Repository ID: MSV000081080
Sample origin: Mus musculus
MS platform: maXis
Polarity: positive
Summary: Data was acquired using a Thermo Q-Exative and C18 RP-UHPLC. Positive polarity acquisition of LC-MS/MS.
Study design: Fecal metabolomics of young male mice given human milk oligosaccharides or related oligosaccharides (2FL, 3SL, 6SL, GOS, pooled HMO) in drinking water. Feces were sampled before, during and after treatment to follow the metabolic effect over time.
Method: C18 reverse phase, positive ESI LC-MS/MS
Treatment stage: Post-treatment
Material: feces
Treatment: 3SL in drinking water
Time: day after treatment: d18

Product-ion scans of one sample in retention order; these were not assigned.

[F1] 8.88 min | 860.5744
115.077	3
133.089	3
186.122	3
206.141	4
255.161	3
273.181	5
305.163	3
331.210	3
385.206	2
447.293	3
506.343	3
537.318	3
622.416	3
803.085	2
827.532	3
856.905	3
858.042	3
860.574	100

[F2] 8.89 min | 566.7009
89.063	5
158.965	11
186.123	9
226.946	5
351.225	5
380.253	6
389.248	9
405.214	5
421.235	7
432.261	7
432.767	6
439.252	6
447.284	7
461.297	5
518.108	5
551.331	5
563.383	6
566.700	100

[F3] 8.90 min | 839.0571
117.053	2
117.092	4
175.132	3
233.171	2
299.140	2
367.264	2
434.244	2
493.298	2
554.383	2
563.366	3
781.485	2
783.518	2
791.509	2
832.524	2
834.494	2
837.342	2
837.531	7
839.057	100

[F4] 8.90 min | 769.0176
103.039	50
157.119	37
179.096	36
313.195	44
433.239	70
491.280	41
549.325	43
607.366	77
665.402	39
699.467	50
699.970	38
700.468	34
723.458	34
766.010	73
766.509	39
766.819	100
767.159	89
767.494	65

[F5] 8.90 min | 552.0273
108.084	7
117.089	11
155.969	6
315.257	6
331.196	8
371.748	6
389.243	9
429.279	8
433.269	6
447.288	7
450.277	6
493.295	7
525.287	6
527.330	6
535.328	6
540.846	7
548.849	7
552.022	100

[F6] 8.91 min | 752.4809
117.091	12
184.880	6
215.118	6
233.167	6
338.863	7
366.211	9
389.240	9
435.227	8
447.286	8
625.368	7
692.779	8
693.124	10
708.121	8
708.457	9
718.120	6
737.469	6
750.505	20
752.483	100

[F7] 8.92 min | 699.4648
117.090	1
118.093	1
133.082	1
157.117	1
177.112	1
331.201	1
389.245	1
432.746	1
447.289	1
505.325	1
506.331	1
563.363	1
621.405	1
679.446	1
699.465	100

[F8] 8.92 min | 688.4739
115.073	20
117.089	47
175.130	32
233.173	19
313.193	21
331.203	39
389.244	75
390.249	25
445.271	16
447.286	100
448.291	20
505.326	70
506.330	30
545.356	17
561.351	20
563.366	62
603.396	17
621.410	47

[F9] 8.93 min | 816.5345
133.107	1
175.129	2
373.237	1
389.246	2
447.290	1
505.331	2
507.312	1
563.394	1
564.369	1
565.365	2
621.416	2
623.393	2
681.443	2
682.446	1
739.459	1
797.507	1
812.495	1
816.534	100

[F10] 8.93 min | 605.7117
103.036	7
117.091	7
158.959	7
309.113	10
313.199	7
381.219	9
389.247	13
417.246	7
433.268	8
435.216	7
447.284	9
487.312	7
489.302	8
490.278	7
505.337	9
537.278	8
553.340	7
605.712	100

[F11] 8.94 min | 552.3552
87.043	10
90.980	12
117.090	22
244.079	9
275.122	9
301.166	12
360.202	9
387.226	16
389.246	11
391.220	10
409.274	10
416.768	9
447.284	14
479.267	10
487.347	13
511.792	9
550.601	12
552.354	100

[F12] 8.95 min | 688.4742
117.089	41
175.130	49
186.119	22
233.170	27
255.150	25
313.196	26
331.202	42
371.233	27
389.244	100
447.288	92
448.292	26
503.310	25
505.326	70
563.368	54
621.407	47
622.412	27
679.448	34
680.447	26

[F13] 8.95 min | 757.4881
117.090	2
175.093	2
175.128	2
313.187	1
389.241	1
447.251	1
447.291	1
477.287	2
505.330	2
563.359	2
593.376	1
621.365	2
709.124	2
728.493	2
728.987	3
737.466	1
737.796	1
757.489	100

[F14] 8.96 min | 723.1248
108.088	5
133.083	5
305.151	6
377.196	5
387.231	6
393.209	7
418.250	8
439.277	6
492.319	6
593.376	6
664.095	6
670.395	6
676.403	7
720.472	13
720.971	7
721.082	7
721.478	59
723.125	100

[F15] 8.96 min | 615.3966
115.074	7
117.087	5
133.084	5
255.156	5
329.237	100
330.241	20
331.246	6
349.178	4
393.204	4
418.251	6
421.242	6
447.264	5
451.243	7
483.269	5
505.333	5
613.033	7
613.439	8
615.393	52

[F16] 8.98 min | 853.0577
115.073	2
117.091	4
175.129	3
191.089	2
389.245	2
405.211	2
405.259	1
447.293	2
487.311	1
505.325	2
579.321	2
638.377	2
695.411	2
753.461	2
773.021	2
824.550	1
851.546	2
853.056	100

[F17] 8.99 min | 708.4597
117.091	4
144.078	5
157.121	4
176.132	6
177.115	4
188.103	5
255.156	4
349.183	4
637.405	5
648.764	6
649.099	6
649.429	6
653.443	4
665.432	4
670.448	4
670.948	11
706.461	19
708.458	100

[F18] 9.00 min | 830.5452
87.044	1
115.075	2
117.093	2
157.123	1
291.214	1
389.250	1
419.225	2
505.331	1
619.397	1
651.382	1
679.456	1
709.432	2
767.486	2
786.515	1
801.537	2
802.562	1
825.520	2
830.545	100

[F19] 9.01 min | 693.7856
133.085	6
166.088	3
186.121	3
187.107	3
313.200	4
347.206	5
353.206	3
360.206	4
367.234	3
375.231	3
404.240	3
439.776	4
505.338	3
562.359	3
638.769	3
639.095	4
651.425	3
693.785	100

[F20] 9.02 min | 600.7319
115.074	5
133.084	4
177.121	5
233.170	6
313.195	5
331.208	6
349.185	6
387.229	4
389.249	8
390.250	6
425.256	4
445.278	5
512.326	6
563.375	5
577.355	4
581.339	4
595.383	5
600.725	100

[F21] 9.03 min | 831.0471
103.040	1
108.087	2
117.090	1
133.085	1
147.064	1
205.108	2
313.202	2
361.180	1
419.278	2
477.284	1
505.336	2
593.352	2
786.178	1
786.508	2
801.526	3
802.041	2
829.543	2
831.046	100

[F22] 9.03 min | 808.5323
99.080	1
117.090	3
157.120	2
175.132	3
186.123	2
215.144	1
375.197	2
389.250	2
433.238	1
447.293	1
491.287	2
607.367	1
622.423	2
665.411	2
779.522	2
780.025	2
786.521	1
808.532	100

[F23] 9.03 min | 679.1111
117.092	3
133.088	3
144.076	4
147.098	3
323.169	3
371.239	4
389.250	2
391.231	3
425.260	3
476.292	3
567.332	3
607.383	3
609.372	4
659.418	3
676.084	3
676.188	6
676.737	3
679.109	100

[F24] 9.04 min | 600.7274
117.092	4
157.123	4
313.197	6
367.725	3
380.241	3
389.249	8
396.234	3
421.242	4
447.298	5
460.269	3
465.264	4
523.306	4
524.313	4
581.342	3
597.324	4
598.033	4
598.711	4
600.726	100

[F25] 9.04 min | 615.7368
103.039	14
117.090	17
329.238	6
354.189	7
388.225	7
389.251	12
407.217	8
409.261	9
422.263	7
439.263	8
447.294	9
448.291	6
468.279	8
475.281	7
489.301	8
506.336	9
594.398	7
615.734	100

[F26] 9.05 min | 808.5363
103.038	1
108.085	1
117.092	2
175.132	2
186.125	2
317.161	1
375.198	1
447.293	1
491.282	1
506.328	1
607.377	2
665.417	1
779.536	1
781.489	1
782.495	1
786.525	1
806.755	1
808.538	100

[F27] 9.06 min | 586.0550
177.111	3
261.129	4
299.141	14
300.144	6
301.154	23
302.161	4
313.201	4
331.210	5
342.721	4
377.218	4
421.247	5
447.295	5
479.280	4
505.338	3
535.366	4
563.380	4
584.373	8
586.054	100

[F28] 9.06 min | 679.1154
97.064	3
99.080	2
117.091	3
177.113	3
389.252	2
419.265	2
437.229	2
447.294	3
449.280	2
455.267	2
504.824	2
563.377	2
583.335	2
619.738	2
676.090	2
676.433	3
677.451	3
679.112	100

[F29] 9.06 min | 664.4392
115.074	3
117.091	2
133.085	3
144.079	3
186.124	4
396.236	3
405.243	4
417.273	3
432.749	3
447.290	2
504.334	2
609.416	4
609.744	4
651.428	3
661.754	5
662.089	2
662.436	2
664.438	100

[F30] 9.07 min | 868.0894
99.079	2
115.075	2
133.084	2
177.119	2
180.107	2
215.148	2
233.171	3
389.247	2
447.301	2
493.305	2
563.378	2
621.417	2
667.418	2
783.523	2
864.551	4
864.899	5
866.554	6
868.089	100

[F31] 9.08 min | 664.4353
89.060	3
117.090	2
144.077	3
175.131	4
233.173	2
319.170	3
371.238	2
389.246	2
433.265	2
440.764	3
505.325	3
520.306	2
563.376	2
609.407	6
609.741	3
655.379	3
662.431	4
664.434	100

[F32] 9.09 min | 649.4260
108.084	3
115.074	5
117.091	3
175.134	4
360.201	3
363.212	2
365.107	2
391.231	3
396.236	3
404.260	3
407.186	4
475.292	2
535.343	2
611.361	4
646.735	5
647.067	6
647.431	3
649.423	100

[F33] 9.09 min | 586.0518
108.087	4
117.089	5
261.127	5
299.138	7
300.149	5
301.153	12
313.202	5
314.198	5
389.248	4
413.421	5
447.289	5
461.797	6
482.295	4
491.314	5
505.341	6
551.335	7
584.372	8
586.053	100

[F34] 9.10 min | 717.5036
117.091	62
157.121	34
175.132	47
233.174	27
255.155	22
313.196	37
331.208	46
371.238	19
389.249	75
390.256	22
447.291	100
448.293	25
505.334	100
563.377	45
619.402	20
621.415	46
622.422	26
679.455	46

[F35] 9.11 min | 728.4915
115.073	1
117.089	1
175.130	1
233.173	1
255.153	1
331.205	1
371.230	1
389.246	1
419.255	1
447.286	1
505.331	2
506.325	1
563.371	1
564.374	1
621.414	1
679.454	1
725.452	1
728.492	100

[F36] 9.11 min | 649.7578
99.082	3
115.074	2
117.091	5
175.131	3
177.117	2
299.176	2
382.225	2
389.245	3
411.242	4
440.762	3
469.278	2
495.272	2
505.329	4
614.380	3
614.885	3
621.404	2
647.070	4
649.754	100

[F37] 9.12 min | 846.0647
99.080	2
115.072	3
117.090	2
144.080	2
157.101	2
175.129	2
186.123	3
233.171	3
313.190	2
389.250	1
505.324	2
623.391	2
739.465	2
820.853	2
842.911	2
843.238	2
844.538	6
846.067	100

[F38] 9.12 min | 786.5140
117.091	2
175.133	1
389.214	2
389.249	3
447.249	2
447.288	2
505.304	2
563.370	2
709.459	1
727.796	2
742.148	2
742.479	4
742.807	3
743.151	2
757.510	2
758.013	1
758.517	3
786.515	100

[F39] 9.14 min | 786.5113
117.090	2
157.103	2
175.130	3
331.171	2
361.214	2
389.217	2
447.292	3
505.324	2
727.465	3
728.149	2
728.464	2
737.469	2
742.141	3
742.468	3
748.490	2
757.508	3
758.010	2
786.512	100

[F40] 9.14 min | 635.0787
117.088	3
313.193	4
349.176	3
389.247	4
403.241	2
409.777	2
418.248	3
425.242	2
447.291	5
465.258	2
476.286	3
487.328	3
505.327	2
523.300	2
625.367	2
632.137	5
632.392	5
635.075	100

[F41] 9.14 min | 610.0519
99.081	5
133.083	8
175.129	5
333.182	5
359.219	5
389.245	10
391.184	4
391.214	4
424.266	5
425.258	4
425.747	5
439.274	4
439.766	5
447.280	7
504.817	4
505.327	7
533.858	5
610.052	100

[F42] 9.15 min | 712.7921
117.091	2
133.085	3
144.073	2
157.126	2
233.172	2
313.192	3
363.198	2
391.221	2
439.269	2
447.290	4
461.780	2
463.279	3
493.287	2
505.327	3
653.419	2
653.776	2
710.777	2
712.791	100

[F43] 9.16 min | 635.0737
117.088	4
133.084	2
349.176	3
387.230	2
389.241	2
393.201	2
410.233	3
447.277	3
467.292	2
505.321	2
563.357	2
625.365	2
631.884	2
632.142	3
632.391	5
632.652	2
633.368	2
635.072	100

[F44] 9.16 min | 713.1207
115.074	3
117.089	2
166.085	3
175.129	2
363.195	2
387.233	3
391.226	2
417.251	2
447.278	4
505.323	2
548.349	2
550.351	2
578.366	2
623.378	2
654.098	2
664.420	2
710.435	2
713.121	100

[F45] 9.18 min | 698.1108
87.043	2
133.085	3
177.108	3
305.151	2
391.218	2
418.746	2
447.280	2
534.336	2
535.333	2
638.752	2
639.383	2
649.406	2
668.416	2
678.770	2
695.431	2
695.758	2
696.087	3
698.110	100

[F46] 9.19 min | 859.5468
117.087	1
119.092	2
157.096	2
157.118	2
175.127	1
186.122	2
273.191	1
389.245	2
447.283	1
621.404	1
805.501	1
805.853	2
806.498	3
823.530	2
830.540	2
835.527	1
856.564	2
859.547	100

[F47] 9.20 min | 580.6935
133.082	8
234.170	6
331.201	9
333.176	11
343.158	6
371.234	8
389.241	13
419.248	7
424.749	7
433.261	7
438.285	7
439.283	8
447.278	7
477.294	7
489.310	7
561.364	7
562.647	6
580.690	100

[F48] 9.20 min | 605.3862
109.087	3
117.087	4
133.083	3
177.106	3
255.145	3
305.148	4
363.188	3
375.223	3
389.242	5
421.230	5
429.271	3
432.749	2
433.262	3
447.277	3
448.277	3
595.356	3
603.384	5
605.384	100

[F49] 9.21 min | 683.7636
99.079	2
115.072	1
117.087	3
133.082	2
177.108	2
319.164	2
345.695	1
361.206	1
431.248	2
447.267	2
448.282	2
498.272	1
651.401	2
653.391	1
667.399	1
680.735	1
681.414	3
683.764	100

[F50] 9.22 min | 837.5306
117.086	3
215.138	2
219.114	1
233.167	2
331.201	2
389.240	1
447.283	2
622.407	1
665.405	1
781.466	2
790.823	3
791.160	2
791.491	4
801.511	2
809.032	2
835.190	1
836.024	2
837.531	100

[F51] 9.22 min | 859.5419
92.118	3
115.072	5
157.104	3
157.122	3
175.128	3
197.111	3
233.170	3
331.201	3
593.326	4
621.392	3
652.392	3
709.422	3
791.153	3
806.169	3
816.826	3
831.062	3
853.552	3
859.542	100

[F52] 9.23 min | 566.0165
108.086	8
197.105	10
226.940	9
312.307	7
313.186	8
317.147	18
327.218	7
375.180	10
386.225	7
387.215	8
389.241	8
390.242	7
433.227	26
475.288	7
491.261	11
505.321	12
547.004	10
566.016	100

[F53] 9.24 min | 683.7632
115.071	2
133.082	2
177.105	1
313.185	2
349.173	2
389.236	1
405.240	1
419.251	2
433.266	1
439.761	1
469.271	1
607.384	2
628.745	2
680.743	1
681.069	3
681.414	2
682.094	2
683.763	100

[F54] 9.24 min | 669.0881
99.077	2
373.209	2
391.218	3
410.241	2
447.281	2
463.274	2
505.318	2
534.320	2
593.368	2
620.368	2
651.406	2
653.387	2
654.403	2
666.065	2
666.401	6
666.737	3
667.393	3
669.089	100

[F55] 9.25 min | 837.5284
175.127	2
186.119	2
233.170	2
313.186	2
371.228	2
409.750	2
467.293	2
491.272	2
505.333	2
564.365	2
621.404	2
723.419	2
790.839	3
791.163	3
791.493	2
835.513	3
835.534	2
837.529	100

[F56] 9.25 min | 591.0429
115.074	3
117.087	4
137.100	3
331.198	3
333.182	3
389.241	4
410.237	3
433.265	3
439.267	5
447.278	3
505.318	4
526.321	3
563.361	5
587.861	4
588.110	3
588.356	5
588.610	5
591.040	100

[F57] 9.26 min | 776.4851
87.040	5
117.088	3
144.069	2
175.127	4
188.099	3
233.168	3
317.195	2
375.218	3
382.214	2
389.236	3
433.263	3
447.278	3
491.303	3
665.422	4
717.450	2
722.445	3
723.463	2
776.484	100

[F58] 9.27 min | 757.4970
99.080	1
117.088	2
157.118	1
166.083	1
175.126	1
186.119	1
233.167	1
313.188	1
389.238	2
447.278	3
448.282	1
505.322	2
563.363	1
621.400	1
622.397	1
623.407	1
737.483	1
757.499	100

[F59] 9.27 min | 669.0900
99.079	2
101.092	1
117.089	3
133.082	1
177.107	1
233.164	2
396.230	2
505.313	2
535.321	1
567.325	2
639.335	1
651.412	1
653.387	2
666.062	2
666.405	2
666.724	2
667.386	2
669.089	100

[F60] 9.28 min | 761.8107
133.081	1
157.117	1
188.097	1
498.289	1
542.808	1
728.479	2
729.476	1
753.473	1
757.497	6
757.998	100
758.198	1
758.422	1
758.501	86
759.000	38
759.095	1
759.503	15
760.006	6
761.810	65

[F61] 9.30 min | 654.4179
117.089	3
133.081	2
137.107	2
177.109	2
255.151	1
389.235	1
402.237	1
405.240	1
418.239	1
425.248	2
447.276	2
505.322	2
522.316	1
623.377	2
651.391	2
651.726	3
652.393	2
654.418	100

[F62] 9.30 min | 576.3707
108.084	3
117.088	4
359.220	3
380.739	3
387.221	3
389.242	5
391.221	3
409.255	3
417.253	3
446.268	3
447.282	4
463.281	3
475.793	3
503.307	3
505.323	4
563.362	3
573.324	3
576.368	100

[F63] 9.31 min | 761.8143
166.085	1
505.322	1
668.748	2
702.110	2
717.456	1
717.791	2
718.112	2
741.438	1
757.493	6
757.688	2
757.860	1
758.002	100
758.264	1
758.504	92
759.004	40
759.508	16
760.003	4
761.814	42

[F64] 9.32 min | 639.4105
115.074	2
117.089	2
133.081	2
175.126	2
331.200	3
371.233	2
405.238	2
447.285	2
505.321	2
523.300	2
535.330	2
621.406	2
624.639	2
635.896	6
636.150	2
636.726	5
637.393	4
639.410	100

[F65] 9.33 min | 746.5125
115.073	36
117.089	61
175.129	41
233.170	29
313.193	34
331.201	60
371.234	41
389.242	83
390.246	23
447.284	87
448.286	23
505.327	100
561.354	26
563.363	56
621.407	72
622.407	26
679.446	52
737.490	47

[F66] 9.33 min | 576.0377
133.083	3
175.126	4
233.170	2
271.142	2
273.153	3
313.201	2
405.237	3
433.261	4
446.273	3
447.288	4
449.281	3
460.786	2
490.321	3
503.309	3
504.316	3
505.323	3
563.373	3
576.036	100

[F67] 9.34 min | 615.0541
117.089	5
313.193	4
331.207	4
337.210	5
389.244	5
391.228	4
405.235	5
406.245	5
410.250	4
446.274	5
447.284	7
460.789	4
491.313	5
590.721	5
591.047	4
596.055	4
613.376	11
615.054	100

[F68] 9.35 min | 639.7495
115.073	2
117.090	2
133.082	2
173.095	1
175.128	2
305.157	2
349.173	1
363.192	1
389.245	2
421.240	1
447.291	3
505.324	2
506.331	1
541.332	1
561.341	2
624.637	2
637.171	2
639.748	100

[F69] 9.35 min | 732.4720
115.074	2
117.089	1
133.084	2
175.128	2
177.107	1
382.217	2
410.253	1
418.242	1
439.268	2
678.435	1
684.433	1
695.445	1
712.448	2
728.999	2
729.445	1
729.512	2
730.116	1
732.473	100

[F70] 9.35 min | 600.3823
117.091	6
157.120	3
175.126	3
215.137	3
331.198	4
353.196	3
361.181	6
366.215	3
380.240	4
389.247	5
419.218	6
447.248	3
506.328	3
576.386	4
581.040	6
581.385	4
583.877	3
600.381	100

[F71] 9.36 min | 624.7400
133.085	2
331.950	2
347.199	2
393.965	3
413.967	3
415.966	2
447.289	2
455.980	3
475.990	3
477.983	6
505.323	2
540.000	12
541.000	2
558.010	6
622.021	100
622.388	3
623.023	22
624.739	60

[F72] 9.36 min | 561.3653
117.090	4
133.081	4
162.993	7
331.204	4
347.203	4
349.174	4
357.218	4
380.236	4
380.744	4
389.252	3
404.851	4
419.256	4
477.308	4
482.301	5
505.331	6
511.323	4
531.380	3
561.365	100

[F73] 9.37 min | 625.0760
133.085	3
287.945	2
331.951	2
389.244	3
393.966	5
413.972	2
447.288	3
477.983	5
479.280	2
540.002	13
541.001	4
558.012	3
563.367	2
609.373	2
622.023	64
623.025	28
623.370	3
625.075	100

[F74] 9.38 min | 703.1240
115.076	2
117.089	2
133.085	2
166.090	1
175.129	1
177.109	2
195.091	1
239.145	1
338.197	1
363.205	2
367.214	1
505.321	2
551.339	2
637.406	2
700.093	3
700.434	3
700.768	2
703.123	100
